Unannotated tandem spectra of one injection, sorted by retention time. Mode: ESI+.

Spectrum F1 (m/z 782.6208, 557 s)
146.9914:42 184.0853:38 577.5584:17 599.5414:27 723.5440:30 779.5878:100 780.0897:98 780.5911:47 781.0917:22 782.6226:50

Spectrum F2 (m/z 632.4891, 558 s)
157.1365:1 611.4639:1 611.9648:1 629.4684:1 629.8029:1 630.1359:1 632.4894:100

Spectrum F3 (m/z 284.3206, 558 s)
69.0730:3 70.0713:7 80.9558:5 83.0922:6 84.0894:14 97.1103:3 266.3091:11 284.3214:100

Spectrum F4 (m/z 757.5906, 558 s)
117.1018:1 146.9951:2 184.0897:36 185.0928:1 551.5566:1 573.5396:2 697.5439:2 757.5911:100

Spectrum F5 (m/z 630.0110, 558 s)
99.0894:13 115.0861:13 157.1365:74 215.1840:13 611.4643:100 611.9657:66 612.4666:23 626.4879:41 626.9905:49 627.4885:18

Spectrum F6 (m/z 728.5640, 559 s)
157.1365:3 184.0896:11 691.5303:2 692.0310:2 707.5389:2 725.5156:2 726.5479:8 726.8865:9 727.0547:7 728.5641:100

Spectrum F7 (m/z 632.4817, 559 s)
157.1347:1 611.4572:1 611.9582:1 629.4598:1 629.7935:1 632.4818:100

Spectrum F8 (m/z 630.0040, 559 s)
99.0888:16 157.1341:58 215.1806:11 429.3151:11 611.4565:100 611.9595:70 612.4611:23 626.4805:25 626.9823:24 627.4868:11

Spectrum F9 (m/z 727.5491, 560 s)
157.1355:2 665.5262:1 707.5240:1 723.8388:1 724.1723:3 724.5068:4 724.8477:1 725.0042:1 725.5074:1 727.5504:100

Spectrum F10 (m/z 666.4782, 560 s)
632.4830:100 632.9848:75 633.4856:32 633.9878:7 634.4915:3 663.4903:2 663.8228:2

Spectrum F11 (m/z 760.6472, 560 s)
184.0876:23 757.5820:100 758.0834:87 758.5851:43 759.0865:16 760.6472:2

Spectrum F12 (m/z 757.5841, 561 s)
117.1005:1 146.9934:1 175.1470:1 184.0882:20 185.0919:1 551.5491:1 573.5331:1 697.5360:1 757.5841:100

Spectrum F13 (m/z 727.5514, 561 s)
157.1364:1 707.5249:1 724.0052:1 724.1772:2 724.2552:1 724.5084:4 724.7548:1 724.8457:1 725.5142:1 727.5521:100

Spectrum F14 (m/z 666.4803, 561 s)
632.4839:100 632.9858:78 633.4868:33 633.9894:8 663.4911:4 663.8240:4 664.1594:3

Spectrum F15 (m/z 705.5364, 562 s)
157.1363:1 184.0879:8 683.5049:1 683.8441:2 684.1775:1 702.8511:1 703.1858:2 703.4888:4 703.8217:4 705.5375:100

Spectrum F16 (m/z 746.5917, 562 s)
117.1002:67 175.1467:61 184.0892:55 233.1933:27 389.2842:25 447.3317:28 679.5195:23 743.0644:100 743.5604:72 744.0635:32

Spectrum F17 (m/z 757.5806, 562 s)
117.1005:1 146.9928:1 184.0875:17 185.0903:1 551.5475:1 573.5309:1 697.5342:1 757.5815:100

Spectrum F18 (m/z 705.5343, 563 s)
157.1343:1 184.0873:7 683.5042:1 683.8428:1 702.4910:1 702.8468:1 703.1821:1 703.4917:2 703.8160:2 705.5349:100

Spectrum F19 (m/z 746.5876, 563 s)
115.0840:30 117.1002:73 175.1461:48 184.0878:54 233.1929:27 389.2820:30 621.4669:23 743.0563:100 743.5559:63 744.0631:25

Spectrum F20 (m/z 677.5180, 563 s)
184.0874:2 632.4854:1 654.1565:1 673.8275:1 674.1322:2 674.4668:4 674.7983:3 675.1308:2 675.4663:2 677.5193:100

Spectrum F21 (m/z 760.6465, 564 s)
184.0872:21 757.0740:5 757.5806:100 758.0823:85 758.5839:41 759.0851:15 760.6472:2

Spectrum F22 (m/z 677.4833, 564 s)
184.0777:2 654.1159:2 654.4542:2 673.7966:2 674.1267:3 674.4335:3 674.7642:3 675.0991:3 675.4315:2 677.4841:100

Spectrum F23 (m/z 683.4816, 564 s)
157.1272:1 659.1212:1 663.4499:1 663.7816:1 679.9907:1 680.1085:1 680.4366:2 680.9406:1 681.4495:1 683.4832:100

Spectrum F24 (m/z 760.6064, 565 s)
184.0779:25 757.0342:7 757.5416:100 758.0431:84 758.5446:40 759.0460:15 760.6062:3

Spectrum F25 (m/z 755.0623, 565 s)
146.9854:33 184.0777:100 551.5184:13 573.5008:17 697.4981:26 720.5038:17 752.1435:17 752.4791:23 752.8153:20 753.1487:13

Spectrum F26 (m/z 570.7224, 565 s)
157.1287:2 322.8779:1 340.8864:2 371.2528:1 389.2597:1 390.8596:2 465.2794:1 567.4075:1 568.3832:1 570.7227:100

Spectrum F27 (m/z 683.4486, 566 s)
157.1180:1 662.4275:1 663.4231:1 663.7510:1 680.4097:1 681.4294:1 683.4496:100

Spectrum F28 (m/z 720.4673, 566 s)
101.0577:3 664.4518:1 683.4480:5 683.9509:4 684.4542:2 717.4586:4 717.7931:4 718.1297:3 718.7583:2 720.4681:100

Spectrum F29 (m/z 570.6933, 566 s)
157.1187:2 322.8567:1 344.8420:1 380.2393:1 551.3531:1 567.3727:2 567.8789:1 570.6945:100

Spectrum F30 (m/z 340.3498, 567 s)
88.0731:12 338.3320:11 340.3485:100

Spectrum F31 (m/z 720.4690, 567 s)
101.0576:3 683.4523:6 683.9528:5 684.4543:2 717.4593:6 717.7951:5 718.1284:4 718.4612:2 718.7656:2 720.4689:100

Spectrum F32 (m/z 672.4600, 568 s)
157.1182:48 335.2117:22 648.7449:26 649.0788:25 649.4102:16 668.7632:23 669.0966:87 669.4302:100 669.7643:29 669.9214:17

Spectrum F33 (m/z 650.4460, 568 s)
99.0786:11 115.0727:5 157.1183:39 215.1602:9 371.2325:10 429.2718:11 487.3133:5 624.7357:7 625.0718:5 648.7427:100

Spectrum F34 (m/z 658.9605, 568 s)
157.1187:34 215.1592:10 634.4017:13 640.4149:42 640.9180:30 641.4202:11 655.4371:97 655.9389:100 656.4408:44 656.9457:13

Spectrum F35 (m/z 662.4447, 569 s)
640.4190:3 640.9196:2 662.4446:100

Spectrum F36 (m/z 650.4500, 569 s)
99.0792:20 115.0735:13 157.1196:79 158.1230:12 215.1602:16 353.2234:12 371.2342:16 429.2773:24 487.3163:10 648.7477:100

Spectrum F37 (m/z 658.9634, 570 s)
157.1199:77 215.1605:16 634.0699:16 634.4055:17 640.4189:83 640.9207:62 641.4207:18 655.4412:100 655.9443:98 656.4442:44

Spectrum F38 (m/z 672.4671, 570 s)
157.1194:30 335.2131:26 648.7467:23 649.0834:33 649.4132:12 669.0994:23 669.4305:100 669.7643:14 669.9317:48 670.4318:37

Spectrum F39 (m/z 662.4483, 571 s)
640.4217:3 640.9229:2 662.4482:100

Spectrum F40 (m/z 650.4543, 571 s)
99.0796:25 115.0738:13 157.1205:100 215.1614:20 295.1837:12 353.2260:13 371.2372:21 429.2785:24 647.4807:11 648.7501:52

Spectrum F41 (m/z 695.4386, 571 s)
661.4457:100 661.9473:79 662.4490:33 662.9518:10 663.4515:2 692.7891:6 693.1222:6 693.4476:6 693.7586:3

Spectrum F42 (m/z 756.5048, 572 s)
146.9798:5 184.0712:71 185.0741:3 573.4800:3 697.4714:4 752.7886:5 753.1235:9 753.4554:9 753.7894:3 756.5051:100

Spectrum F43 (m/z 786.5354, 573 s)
117.0907:1 146.9801:1 175.1312:1 184.0713:7 600.4971:1 724.4914:1 761.1697:1 783.5620:1 784.5643:1 786.5361:100

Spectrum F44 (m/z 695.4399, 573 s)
661.4472:100 661.9487:80 662.4506:36 662.9520:10 663.4514:3 692.7886:4 693.1175:5 693.4527:4 693.7622:3

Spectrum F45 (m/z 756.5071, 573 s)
146.9804:5 184.0715:67 551.5012:2 573.4809:2 697.4741:3 752.7918:4 753.1216:6 753.4584:6 753.7912:3 756.5073:100

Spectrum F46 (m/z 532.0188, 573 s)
117.0879:1 389.2538:1 530.0173:2 532.0196:100

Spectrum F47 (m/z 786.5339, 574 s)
117.0903:1 146.9804:1 184.0710:6 600.4980:1 724.4903:1 783.5659:1 786.5348:100

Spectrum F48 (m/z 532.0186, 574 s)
530.3473:2 532.0209:100

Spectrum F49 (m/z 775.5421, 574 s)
115.0745:29 117.0895:70 175.1305:51 184.0715:54 233.1714:29 771.7995:50 772.0135:100 772.1345:50 772.5074:66 773.0196:28

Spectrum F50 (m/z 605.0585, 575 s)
184.0712:2 580.7147:3 581.0495:2 602.1409:3 602.3885:4 602.6367:3 602.8887:3 603.1300:2 603.4062:7 605.0582:100

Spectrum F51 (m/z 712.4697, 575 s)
688.1161:4 688.4500:4 688.7881:2 708.7616:3 709.0985:7 709.4288:8 709.7655:4 710.1032:2 710.4568:2 712.4756:100

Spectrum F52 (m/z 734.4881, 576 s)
184.0698:32 185.0736:2 712.1285:2 712.4680:2 731.4791:5 731.8111:6 732.1452:7 732.4764:5 732.8098:3 734.4892:100

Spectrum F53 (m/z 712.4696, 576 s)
688.1077:3 688.4482:3 688.7801:2 708.7628:1 709.0935:4 709.4258:6 709.7646:2 709.9305:2 710.4330:1 712.4717:100

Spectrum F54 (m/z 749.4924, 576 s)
101.0584:3 712.4750:4 712.9762:4 746.1557:25 746.4886:33 746.8231:23 747.1585:13 747.4902:5 747.7914:2 749.4939:100

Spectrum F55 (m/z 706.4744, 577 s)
682.7771:2 683.1063:2 688.1133:2 688.4489:1 702.7880:7 703.1245:11 703.4575:11 703.7922:5 704.1291:1 706.4761:100

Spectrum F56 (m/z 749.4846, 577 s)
101.0573:3 712.4689:4 712.9694:4 746.1462:18 746.4810:26 746.8159:18 747.1498:10 747.4807:5 747.7839:2 749.4854:100

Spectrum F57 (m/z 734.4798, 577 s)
101.0573:2 184.0680:31 185.0715:2 712.7883:2 731.4719:18 731.8062:19 732.1392:17 732.4725:8 732.8080:3 734.4802:100

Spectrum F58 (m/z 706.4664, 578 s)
682.7657:3 683.1019:3 683.4337:1 702.7792:4 703.1144:8 703.4506:8 703.7830:4 704.1131:1 704.7626:1 706.4677:100

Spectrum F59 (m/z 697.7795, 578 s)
184.0682:6 661.4345:45 661.9362:33 662.4354:16 673.4287:8 673.7671:7 694.4062:9 694.6590:7 694.9125:6 697.7803:100

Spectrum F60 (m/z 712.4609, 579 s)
157.1176:1 688.0978:1 688.4309:1 691.4421:1 709.0757:1 709.4079:1 709.6615:1 709.9160:1 712.4614:100

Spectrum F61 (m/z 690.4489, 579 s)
157.1168:1 661.4316:1 668.0848:1 668.4156:1 687.4091:1 687.7623:1 688.1001:5 688.4345:5 688.7697:3 690.4498:100

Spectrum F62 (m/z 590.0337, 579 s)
117.0478:1 566.0251:1 566.3642:2 576.0186:1 587.3622:1 587.5284:23 587.8552:1 588.3501:1 588.5314:11 590.0352:100

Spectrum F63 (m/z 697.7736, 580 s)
157.1162:6 661.4307:16 661.9343:14 662.4337:6 673.4227:7 673.7612:9 694.4065:7 694.6541:7 694.9059:7 697.7747:100

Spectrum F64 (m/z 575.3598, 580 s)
157.1167:1 233.1658:1 453.2829:1 551.3590:1 551.6919:2 552.0250:1 561.3392:1 573.3873:4 573.4792:3 575.3611:100

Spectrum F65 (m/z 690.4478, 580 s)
157.1166:1 669.4251:1 688.0989:1 688.4328:1 688.7686:1 690.4483:100

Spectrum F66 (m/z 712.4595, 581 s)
157.1159:1 709.4132:1 709.9121:1 712.4600:100

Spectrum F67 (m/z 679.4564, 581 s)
99.0768:20 115.0708:17 157.1160:100 215.1567:24 353.2159:16 371.2277:26 429.2675:24 653.7379:22 658.7479:15 659.0826:19

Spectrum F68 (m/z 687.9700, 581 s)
157.1163:50 668.0790:15 668.4117:14 669.4238:43 669.9273:37 670.4344:13 684.4476:100 684.9485:92 685.4492:45 685.9468:18

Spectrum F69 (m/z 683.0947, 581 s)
99.0769:11 157.1162:42 215.1557:9 371.2268:10 429.2665:10 658.7506:8 659.0848:8 679.6379:9 679.8878:10 683.0980:100

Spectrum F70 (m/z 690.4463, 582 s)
157.1157:1 669.4238:1 669.9258:1 690.4470:100

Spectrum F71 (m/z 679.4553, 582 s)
99.0773:22 115.0707:13 157.1159:100 215.1549:17 295.1765:12 353.2165:14 371.2274:19 429.2661:23 487.3056:13 653.7377:12

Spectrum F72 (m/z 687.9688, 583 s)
99.0767:18 157.1158:89 215.1558:22 669.4246:88 669.9272:56 670.4276:22 684.4456:91 684.9493:100 685.4501:43 685.9443:17

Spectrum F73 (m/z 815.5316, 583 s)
117.0859:1 175.1259:1 184.0656:1 785.5036:1 786.0067:1 786.5110:1 811.8170:1 812.1464:1 812.4761:1 815.5319:100

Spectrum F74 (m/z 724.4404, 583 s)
690.4471:100 690.9488:87 691.4495:39 691.9532:13 692.4523:3 721.4449:3 721.7834:2 722.1194:11 722.4525:15 722.7883:9

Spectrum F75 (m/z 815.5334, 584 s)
117.0860:1 184.0668:1 233.1662:1 785.5074:1 786.0064:1 811.8094:1 815.5341:100

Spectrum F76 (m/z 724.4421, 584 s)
690.4489:100 690.9503:82 691.4513:38 691.9533:11 692.4529:4 721.4470:2 722.1214:12 722.4573:15 722.7899:9

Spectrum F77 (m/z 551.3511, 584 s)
117.0859:1 551.3521:100

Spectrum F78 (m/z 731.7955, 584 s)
184.0666:43 690.4482:7 690.9553:5 707.4448:6 707.7806:5 728.0914:10 728.4256:17 728.7572:11 729.0959:6 731.7984:100

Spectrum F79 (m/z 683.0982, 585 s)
99.0768:29 115.0713:15 157.1164:100 158.1200:14 215.1554:16 353.2154:14 371.2277:21 429.2662:19 487.3051:13 683.1007:95

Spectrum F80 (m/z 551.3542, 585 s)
142.9332:1 447.2804:1 551.3543:100

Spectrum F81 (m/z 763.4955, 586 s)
184.0668:78 185.0693:5 760.4347:3 760.5610:7 760.8088:6 761.1448:6 761.4693:7 761.5609:4 761.7804:6 763.4973:100

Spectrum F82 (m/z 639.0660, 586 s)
283.2495:2 614.7297:7 615.0581:8 615.3970:2 615.7303:2 635.6128:3 635.8723:4 636.1139:3 636.3697:3 639.0672:100

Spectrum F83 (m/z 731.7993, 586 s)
184.0672:42 690.4521:10 690.9571:8 707.4505:7 707.7849:9 728.0927:7 728.4249:16 728.7598:12 729.0998:6 731.7991:100

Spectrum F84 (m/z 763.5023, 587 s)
184.0682:57 185.0706:4 760.5659:4 760.8151:4 760.9528:2 761.1474:5 761.4606:5 761.5685:3 761.7846:6 763.5021:100

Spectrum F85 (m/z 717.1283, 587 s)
690.4570:3 692.7803:5 693.1125:6 713.4300:5 713.4731:6 713.7600:6 713.9797:4 714.0919:7 715.2032:4 717.1302:100

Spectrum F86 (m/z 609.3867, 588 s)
157.1175:3 447.2764:1 590.7184:1 605.8804:1 606.0519:2 606.1315:3 606.3806:3 606.6252:1 606.8832:1 609.3878:100

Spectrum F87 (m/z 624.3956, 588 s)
455.9785:2 477.9768:4 539.9912:11 558.0023:4 600.0541:2 622.0139:100 624.3975:39

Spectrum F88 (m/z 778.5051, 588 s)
146.9786:3 599.4896:2 690.9566:3 723.4774:3 741.4899:3 741.9932:3 776.1262:4 776.4585:4 776.7968:5 778.5073:100

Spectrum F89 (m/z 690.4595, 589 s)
157.1191:1 669.4380:1 687.4388:1 687.7709:1 690.4601:100

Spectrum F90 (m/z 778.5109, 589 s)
101.0570:3 146.9780:3 723.4806:2 741.4940:4 741.9942:3 742.4977:2 776.1317:3 776.4621:3 776.7983:4 778.5123:100

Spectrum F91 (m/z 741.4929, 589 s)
716.7986:7 717.1346:8 717.4685:6 717.8025:3 722.1356:1 738.1821:1 738.4413:2 738.9441:1 739.4453:2 741.4934:100

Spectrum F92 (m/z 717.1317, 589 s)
692.7807:7 693.1155:8 693.4524:5 713.4769:6 713.9807:7 714.4839:4 714.9595:4 715.2094:5 715.4560:5 717.1338:100

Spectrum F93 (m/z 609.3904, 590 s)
157.1164:2 585.3846:2 585.7207:2 586.0451:1 605.8862:2 606.1340:3 606.3809:3 606.6356:2 606.8868:1 609.3906:100

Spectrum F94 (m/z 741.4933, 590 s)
157.1195:1 716.7999:5 717.1328:5 717.4685:3 717.8049:2 738.1149:1 738.4472:2 738.9390:1 739.4454:1 741.4942:100

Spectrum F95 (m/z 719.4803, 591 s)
690.4589:5 690.9621:2 716.1739:2 716.4291:3 716.6774:2 716.7990:37 717.1342:46 717.4672:30 717.8026:15 719.4813:100

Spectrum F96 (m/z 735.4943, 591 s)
184.0691:19 716.8021:6 717.1353:6 717.4648:3 731.8073:15 732.1389:15 732.4710:7 732.7964:5 733.1111:3 735.4938:100

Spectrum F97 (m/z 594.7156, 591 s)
157.1175:1 371.2346:1 429.2756:1 570.7112:2 571.0428:3 571.3777:1 591.3779:1 591.6340:1 592.3618:1 594.7162:100

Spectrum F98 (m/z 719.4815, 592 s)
157.1195:1 690.4609:1 716.1738:1 716.4255:1 716.6759:1 716.7990:8 717.1346:11 717.4673:7 717.8023:4 719.4813:100

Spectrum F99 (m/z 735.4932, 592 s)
184.0697:23 716.8008:6 717.1343:6 717.4698:3 731.8105:12 732.1414:14 732.4712:10 732.7760:7 733.1086:4 735.4947:100

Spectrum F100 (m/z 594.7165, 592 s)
117.0893:1 157.1158:1 158.9622:1 252.8738:1 447.2855:1 570.7125:5 571.0413:5 571.3732:3 591.3652:2 594.7162:100

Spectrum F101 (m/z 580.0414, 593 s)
81.0309:1 115.0757:1 158.9617:1 308.8983:1 330.8793:1 371.2433:1 566.0305:1 566.3619:1 577.3719:1 580.0396:100

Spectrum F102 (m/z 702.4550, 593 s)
184.0691:4 226.9460:4 678.1074:9 678.4424:10 678.7765:5 683.1154:4 700.4451:4 700.6941:4 700.9433:4 702.4572:100

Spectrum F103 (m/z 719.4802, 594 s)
157.1190:1 716.7988:3 717.1334:3 717.4661:2 717.8024:1 719.4805:100

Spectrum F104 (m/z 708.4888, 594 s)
99.0783:22 157.1192:100 158.1223:15 215.1597:23 371.2335:19 429.2742:22 687.4356:20 687.7744:17 705.1696:19 705.4158:19

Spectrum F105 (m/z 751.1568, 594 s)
719.4813:100 719.9825:82 720.4852:32 720.9852:9 747.4543:4 747.7847:9 748.1190:5 748.4551:3 749.4757:4 751.1578:83

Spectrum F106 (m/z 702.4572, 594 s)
157.1191:3 184.0690:3 226.9469:6 264.2632:15 678.1069:7 678.4396:9 678.7769:5 683.1221:4 683.4102:3 702.4585:100

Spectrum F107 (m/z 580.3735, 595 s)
99.0805:1 117.0886:1 158.9626:2 226.9505:1 308.8947:1 330.8777:1 371.2264:1 577.0331:1 577.3728:1 580.3748:100

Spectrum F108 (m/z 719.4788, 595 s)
157.1184:1 698.4546:1 716.7980:1 717.1324:1 717.4669:1 719.4787:100

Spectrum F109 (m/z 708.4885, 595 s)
99.0784:26 115.0729:13 157.1189:100 158.1220:15 215.1595:22 353.2219:11 371.2325:22 429.2726:20 487.3145:13 687.7747:10

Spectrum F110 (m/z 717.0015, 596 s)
157.1183:86 698.4569:56 698.9554:45 699.4632:20 713.4792:83 713.9821:100 714.4819:57 714.9670:32 715.2075:42 715.4592:39

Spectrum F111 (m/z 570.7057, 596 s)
117.0893:1 570.7073:100

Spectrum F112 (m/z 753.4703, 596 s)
719.4797:100 719.9807:81 720.4821:42 720.9832:14 721.4836:3 750.8217:47 751.1569:56 751.4908:39 751.7378:3 751.8259:21

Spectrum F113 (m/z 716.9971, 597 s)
157.1176:94 698.4536:95 698.9538:65 699.4576:27 713.4734:77 713.9763:100 714.4778:48 714.9566:38 715.2047:43 715.4511:40

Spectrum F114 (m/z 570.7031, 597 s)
570.0323:7 570.3665:7 570.5657:1 570.7044:100 570.8559:1 570.9156:1 571.0383:98 571.1331:1 571.1845:1

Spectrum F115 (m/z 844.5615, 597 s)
117.0874:1 175.1279:1 807.5262:1 808.0286:1 814.5344:1 815.0347:1 840.8361:1 844.5617:100

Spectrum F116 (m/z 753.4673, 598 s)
719.4759:100 719.9770:83 720.4780:44 720.9801:14 721.4787:3 750.8175:39 751.1519:51 751.4855:35 751.7341:3 751.8223:17

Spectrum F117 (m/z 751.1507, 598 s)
719.4757:100 719.9773:78 720.4785:32 720.9807:8 721.4831:2 747.7828:3 748.1141:2 751.1513:38

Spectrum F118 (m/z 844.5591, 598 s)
117.0873:1 175.1271:1 807.5259:1 808.0231:1 808.5228:1 840.8329:1 841.1691:1 844.5599:100

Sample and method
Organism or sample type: Mus musculus
Mass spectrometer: impact
Preparation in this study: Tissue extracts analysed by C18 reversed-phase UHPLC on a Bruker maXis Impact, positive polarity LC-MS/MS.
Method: C18 RP-UHPLC positive maXis Impact
Material: vagina
Treatment: Candida colonization
